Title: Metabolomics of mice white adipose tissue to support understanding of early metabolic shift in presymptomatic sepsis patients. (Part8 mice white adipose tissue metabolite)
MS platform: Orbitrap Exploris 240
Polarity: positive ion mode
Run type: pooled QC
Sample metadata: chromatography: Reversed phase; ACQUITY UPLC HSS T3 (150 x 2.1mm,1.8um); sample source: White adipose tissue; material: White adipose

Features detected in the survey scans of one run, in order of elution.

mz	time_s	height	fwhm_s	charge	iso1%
149.045	436	3.0e5	4	-	-
133.065	436	2.4e5	3	-	-
193.122	436	2.2e5	6	-	-
88.021	437	8.6e5	3	-	-
151.112	437	7.5e5	4	-	-
171.102	437	5.7e5	3	-	-
133.101	437	5.0e5	3	-	-
223.130	437	4.9e5	3	-	-
179.961	437	4.8e5	3	-	-
202.144	437	4.2e5	3	-	-
93.070	437	4.2e5	3	-	-
227.022	437	8.6e5	3	-	-
189.112	437	6.9e5	3	-	-
203.128	437	6.7e5	3	-	-
651.872	437	5.8e5	3	-	-
226.042	437	5.4e5	3	-	-
149.060	437	4.3e5	3	-	-
227.040	437	3.9e5	3	-	-
239.059	437	3.9e5	3	-	-
241.038	437	3.5e5	3	-	-
183.102	437	3.4e5	25	-	-
123.117	437	3.4e5	13	-	-
88.968	437	1.5e5	35	-	-
200.107	438	1.8e5	5	-	-
671.390	439	8.3e5	3	-	-
671.139	439	5.1e5	3	2	129
841.853	439	2.4e5	3	-	-
322.915	439	1.6e5	23	-	-
185.115	439	7.1e5	3	-	-
83.086	439	5.4e5	3	-	-
154.123	439	4.2e5	3	-	-
173.117	439	3.9e5	5	-	-
195.138	439	3.3e5	6	-	-
187.133	439	2.7e5	3	-	-
137.096	439	2.4e5	5	-	-
195.099	440	5.7e5	3	-	-
129.091	441	8.1e5	3	-	-
809.795	441	4.2e5	3	3	81
213.149	441	3.3e5	17	-	-
164.984	442	2.2e5	18	-	-
177.127	443	7.6e5	3	-	-
186.149	443	4.9e5	5	-	-
201.149	443	6.0e5	3	-	-
85.065	443	4.4e5	3	-	-
756.549	443	2.5e5	5	-	-
227.022	444	6.5e5	3	-	-
165.127	444	4.8e5	3	-	-
774.549	444	2.8e5	4	-	-
774.797	445	3.8e5	5	-	-
187.133	445	3.1e5	3	-	-
796.601	446	6.1e5	4	-	-
828.307	446	5.0e5	4	-	-
842.446	446	2.7e5	4	-	-
739.670	447	5.7e5	3	-	-
652.154	447	8.6e5	3	-	-
814.940	447	6.4e5	5	-	-
255.157	449	4.9e5	3	-	-
195.138	449	3.2e5	19	-	-
963.544	450	5.0e5	3	-	-
167.107	450	4.1e5	26	-	-
84.960	450	1.8e5	9	-	-
293.196	452	4.3e5	4	-	-
101.060	452	2.9e5	17	-	-
249.112	453	3.5e5	3	-	-
211.133	453	2.5e5	11	-	-
197.152	455	6.6e5	3	-	-
109.065	455	5.9e5	3	-	-
83.086	455	4.8e5	5	-	-
151.112	455	3.3e5	12	-	-
239.059	455	2.9e5	10	-	-
81.070	455	2.0e5	8	-	-
179.143	455	2.9e5	10	-	-
227.127	455	2.9e5	9	-	-
215.164	455	2.5e5	7	-	-
895.909	457	2.6e5	5	-	-
99.044	457	7.9e5	3	-	-
225.110	457	4.8e5	3	-	-
217.143	457	4.0e5	3	-	-
185.117	457	3.8e5	8	-	-
483.304	458	8.0e5	2	-	-
461.291	458	7.9e5	3	-	-
527.330	459	7.3e5	3	-	-
549.343	459	6.1e5	3	2	62
571.357	459	5.5e5	3	-	-
311.183	459	2.2e5	5	-	-
241.141	460	6.8e5	3	-	-
186.149	460	6.8e5	3	-	-
187.133	460	4.8e5	3	-	-
201.148	460	3.9e5	8	-	-
137.096	460	3.2e5	4	-	-
209.115	460	2.9e5	3	-	-
824.648	460	2.4e5	4	-	-
112.039	460	1.5e5	6	-	-
144.138	460	7.0e5	3	-	-
337.116	460	6.4e5	3	-	-
315.134	460	6.3e5	3	-	-
104.963	460	2.5e5	15	-	-
177.127	460	2.2e5	11	-	-
251.200	460	1.8e5	5	-	-
367.269	461	8.3e5	4	-	-
